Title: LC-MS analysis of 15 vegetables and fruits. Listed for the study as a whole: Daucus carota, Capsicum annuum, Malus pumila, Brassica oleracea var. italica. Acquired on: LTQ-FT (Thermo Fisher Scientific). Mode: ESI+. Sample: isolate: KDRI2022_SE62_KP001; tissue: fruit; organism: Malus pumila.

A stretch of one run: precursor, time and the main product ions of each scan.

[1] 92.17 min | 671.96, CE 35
265.31: 84
269.22: 64
293.25: 56
295.31: 56
315.31: 48
319.40: 58
333.12: 61
363.50: 76
409.06: 49
425.35: 60
441.05: 55
449.44: 50
457.78: 52
471.06: 62
485.49: 58
503.54: 79
521.50: 56
554.31: 67
567.23: 160
569.21: 126
583.41: 104
611.58: 229
614.57: 79
625.53: 223
627.31: 130
641.42: 86
653.45: 999
654.60: 188

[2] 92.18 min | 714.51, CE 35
573.50: 999
574.14: 22
625.46: 22
678.37: 25
695.83: 47
696.85: 41

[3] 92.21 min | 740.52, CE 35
598.58: 175
599.49: 999
694.35: 27
705.39: 31
722.02: 58

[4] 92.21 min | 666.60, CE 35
193.19: 106
235.10: 186
256.33: 120
304.49: 114
334.08: 115
391.35: 103
401.65: 89
403.30: 199
426.40: 200
465.45: 258
481.69: 235
494.33: 145
512.94: 121
532.41: 172
537.36: 104
555.48: 104
566.33: 111
581.46: 114
606.36: 180
608.61: 134
610.35: 212
617.31: 100
621.83: 172
630.76: 583
631.43: 296
632.41: 136
648.31: 999
649.43: 647

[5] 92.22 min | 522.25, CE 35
241.10: 204
263.27: 90
265.36: 132
271.22: 81
296.29: 150
297.43: 150
336.03: 106
363.34: 108
391.33: 202
418.07: 79
420.27: 104
448.14: 150
459.23: 147
462.29: 157
463.38: 122
464.28: 101
465.98: 117
473.64: 108
476.35: 146
478.64: 110
479.34: 81
480.81: 88
503.33: 726
504.40: 999
505.19: 879
506.97: 78
513.78: 101
522.64: 77

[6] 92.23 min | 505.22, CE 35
185.09: 174
190.99: 158
223.14: 136
237.42: 102
245.03: 277
263.03: 287
265.20: 165
285.20: 125
293.23: 89
297.27: 143
319.23: 80
337.35: 94
357.16: 238
381.19: 102
383.14: 401
389.19: 105
399.02: 375
431.08: 149
433.32: 92
443.35: 152
445.63: 103
446.93: 150
447.75: 103
461.32: 92
468.97: 79
486.73: 288
487.46: 999
488.85: 85

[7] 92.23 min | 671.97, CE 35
215.30: 89
223.07: 91
264.33: 100
265.18: 239
295.30: 90
336.89: 109
381.55: 113
383.12: 157
417.48: 108
471.21: 115
481.60: 71
485.25: 142
510.69: 107
513.44: 132
515.43: 80
516.27: 111
524.24: 92
535.10: 108
551.43: 239
564.32: 79
566.82: 141
597.04: 76
611.05: 255
625.41: 236
653.34: 999
654.16: 192
655.25: 213
663.16: 88

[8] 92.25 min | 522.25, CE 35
241.14: 77
263.43: 61
270.51: 50
296.44: 52
310.61: 49
334.41: 55
337.28: 78
361.18: 53
363.21: 74
378.37: 70
399.14: 52
459.49: 89
462.28: 66
463.39: 147
464.40: 50
465.36: 49
475.25: 50
476.32: 152
477.73: 63
480.56: 212
485.73: 141
486.45: 75
487.43: 67
488.46: 65
502.07: 48
503.57: 327
504.28: 380
505.18: 999

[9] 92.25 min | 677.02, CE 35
212.07: 121
301.18: 134
325.14: 138
339.09: 122
349.43: 155
357.38: 113
369.36: 112
403.29: 86
407.51: 306
471.18: 135
474.94: 149
503.35: 178
505.29: 91
515.19: 184
533.67: 104
547.20: 93
573.91: 89
589.32: 136
591.64: 135
613.39: 110
615.53: 169
617.20: 209
619.59: 203
633.83: 135
640.76: 406
641.73: 121
658.31: 999
659.35: 215

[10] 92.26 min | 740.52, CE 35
598.66: 193
599.58: 999

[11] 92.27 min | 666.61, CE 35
244.13: 296
251.15: 223
313.23: 272
337.18: 221
406.28: 250
412.49: 210
414.27: 280
445.39: 322
446.36: 268
451.85: 245
477.16: 278
478.10: 266
495.30: 482
517.04: 436
522.30: 346
535.88: 268
552.38: 292
568.28: 245
578.36: 396
605.57: 222
606.73: 302
613.11: 211
621.66: 217
630.25: 523
631.74: 316
642.82: 294
648.24: 999
649.51: 863

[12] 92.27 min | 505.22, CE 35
181.26: 132
223.14: 184
245.01: 307
254.27: 138
255.46: 162
263.17: 176
283.13: 115
285.38: 122
298.84: 195
313.10: 335
335.41: 114
357.03: 150
369.49: 208
381.14: 205
383.19: 822
399.36: 197
406.48: 213
417.46: 307
431.28: 298
445.43: 169
446.83: 184
459.78: 151
463.49: 126
473.17: 175
477.30: 113
486.78: 358
487.41: 999
496.14: 114

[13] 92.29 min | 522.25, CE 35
232.87: 94
244.18: 66
281.24: 98
293.48: 80
296.52: 95
327.86: 68
342.05: 65
381.11: 95
393.55: 104
395.22: 71
402.43: 80
406.17: 72
407.20: 70
417.00: 66
422.45: 91
427.57: 65
442.23: 73
460.29: 63
461.45: 99
463.35: 233
473.20: 162
476.17: 111
486.13: 64
494.02: 111
503.50: 287
504.54: 695
505.33: 999
513.25: 100

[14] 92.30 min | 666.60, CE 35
196.16: 107
236.85: 138
311.29: 102
334.32: 201
351.08: 211
354.43: 103
384.41: 134
391.18: 125
397.61: 101
431.31: 123
459.14: 151
479.10: 108
481.44: 101
510.51: 100
534.30: 195
560.70: 123
588.21: 102
592.30: 234
594.60: 170
606.59: 125
610.11: 172
617.49: 131
625.20: 241
630.85: 231
631.46: 146
634.45: 119
648.54: 999
649.47: 378

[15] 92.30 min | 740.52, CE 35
598.66: 173
599.52: 999
721.67: 41
722.83: 25

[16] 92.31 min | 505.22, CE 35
184.91: 196
223.25: 104
245.07: 376
263.05: 234
283.13: 109
315.21: 107
342.42: 84
345.69: 79
356.48: 120
359.15: 94
369.14: 138
381.25: 114
383.18: 662
387.39: 142
399.10: 401
413.08: 86
430.30: 122
431.23: 223
445.41: 118
447.37: 336
459.31: 127
461.29: 119
470.28: 116
471.18: 101
486.56: 381
487.34: 999
495.75: 78
504.95: 105

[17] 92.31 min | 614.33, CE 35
175.11: 138
267.11: 236
281.56: 135
307.26: 159
319.50: 154
352.42: 164
368.48: 236
398.28: 189
418.88: 319
495.29: 143
515.43: 190
551.03: 247
554.52: 210
556.29: 227
560.69: 150
564.53: 245
567.67: 293
568.60: 257
572.25: 995
573.31: 175
578.43: 425
579.55: 159
583.24: 177
596.15: 999
597.35: 484
599.36: 165
605.32: 243
614.03: 214

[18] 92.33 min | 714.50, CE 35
317.29: 26
573.60: 999
695.40: 22
696.32: 50
697.25: 32

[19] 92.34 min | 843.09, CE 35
295.16: 462
405.27: 175
470.12: 134
479.18: 175
483.15: 374
593.48: 491
605.39: 160
615.36: 215
624.73: 251
625.51: 250
635.15: 188
651.53: 204
670.27: 158
671.51: 219
713.55: 159
717.49: 139
725.12: 201
728.48: 138
755.53: 408
760.78: 154
768.48: 253
785.51: 199
796.98: 999
799.57: 291
806.57: 672
807.32: 225
824.63: 443
825.55: 852

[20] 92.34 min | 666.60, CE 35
221.11: 114
236.67: 93
255.26: 116
291.22: 116
311.36: 92
324.36: 90
355.32: 119
379.61: 131
383.35: 112
395.28: 115
402.81: 105
419.49: 184
439.34: 109
451.30: 131
481.07: 140
494.78: 117
499.57: 108
517.57: 100
563.31: 141
590.26: 94
593.34: 193
606.81: 200
607.76: 125
609.62: 105
621.07: 220
633.59: 176
649.56: 999
650.49: 247

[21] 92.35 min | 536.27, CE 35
233.13: 21
245.03: 28
263.05: 45
264.97: 36
335.19: 38
354.17: 20
381.34: 23
383.09: 26
385.13: 134
391.81: 22
399.12: 109
445.39: 26
447.34: 27
462.59: 23
473.49: 21
475.67: 43
476.31: 24
477.29: 28
487.21: 23
489.85: 46
505.09: 999
508.38: 30
517.42: 111
518.47: 154

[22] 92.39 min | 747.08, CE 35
283.27: 103
309.18: 102
310.46: 111
321.04: 255
384.40: 110
401.37: 113
402.83: 252
429.35: 112
491.09: 99
492.54: 108
505.51: 138
531.66: 155
597.97: 169
605.86: 140
607.43: 133
616.35: 117
634.59: 109
647.63: 138
658.60: 128
679.40: 110
686.42: 160
701.19: 251
702.54: 166
710.25: 143
711.45: 290
728.35: 999
729.42: 544
746.81: 103

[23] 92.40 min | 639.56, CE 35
193.17: 50
311.50: 57
369.35: 100
371.23: 181
386.80: 93
387.42: 101
389.23: 593
393.28: 49
397.27: 50
404.86: 57
406.89: 373
417.24: 59
425.27: 55
449.39: 84
457.17: 57
477.27: 59
509.55: 65
539.20: 75
551.44: 102
563.25: 87
565.28: 116
579.45: 94
593.31: 86
597.80: 52
603.41: 68
611.70: 287
621.44: 999
622.29: 57

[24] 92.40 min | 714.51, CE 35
524.27: 27
572.86: 35
573.50: 999
695.96: 70
696.79: 32

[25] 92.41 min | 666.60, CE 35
263.28: 97
281.32: 120
353.48: 139
355.25: 133
383.05: 106
393.52: 85
399.39: 76
401.21: 79
417.21: 87
439.05: 91
469.75: 95
485.38: 133
507.35: 92
519.15: 105
521.08: 99
531.55: 85
550.94: 147
575.58: 102
579.39: 82
593.21: 144
599.53: 196
607.58: 113
609.42: 196
625.88: 86
631.47: 154
648.98: 360
649.62: 999
650.45: 314

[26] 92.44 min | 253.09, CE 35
95.00: 59
96.88: 36
98.86: 45
102.77: 41
106.94: 56
109.09: 28
121.02: 29
122.99: 84
128.91: 64
150.97: 999
152.01: 68
154.98: 55
161.15: 31
167.01: 49
168.98: 31
174.96: 45
179.11: 58
184.93: 38
195.10: 84
197.19: 78
207.02: 56
211.19: 61
212.03: 36
217.04: 108
225.24: 149
235.09: 623
238.04: 173
253.17: 361

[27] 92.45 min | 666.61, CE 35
249.01: 99
309.30: 229
311.35: 130
329.91: 88
381.16: 123
401.39: 145
407.32: 96
423.47: 137
437.28: 77
453.21: 139
461.38: 133
495.23: 91
519.39: 101
521.51: 99
537.57: 116
551.06: 101
553.61: 154
579.13: 120
580.00: 86
593.05: 181
595.46: 115
607.30: 141
618.85: 79
619.60: 92
635.22: 169
637.19: 93
649.57: 999
650.70: 153

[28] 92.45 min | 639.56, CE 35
204.89: 54
233.02: 77
249.28: 58
345.17: 63
349.19: 66
359.24: 57
369.31: 139
371.36: 82
387.29: 241
389.22: 602
391.33: 60
405.06: 58
406.90: 455
425.35: 52
433.34: 61
442.58: 57
465.60: 55
467.25: 62
477.33: 59
495.32: 79
545.35: 54
551.37: 107
565.28: 75
579.58: 63
593.13: 74
611.57: 229
621.42: 999
622.30: 79

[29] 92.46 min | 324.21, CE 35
212.10: 33
268.11: 999
306.22: 20

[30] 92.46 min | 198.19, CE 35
66.93: 136
68.93: 513
70.91: 163
71.93: 171
78.95: 216
80.87: 478
82.87: 999
85.83: 168
92.91: 551
94.93: 536
96.89: 994
99.91: 304
106.94: 535
108.84: 86
110.84: 471
114.00: 295
120.98: 505
124.00: 98
125.05: 181
128.01: 262
135.05: 94
138.10: 91
139.06: 122
141.95: 87
156.20: 115
162.95: 140
180.09: 242
181.11: 113
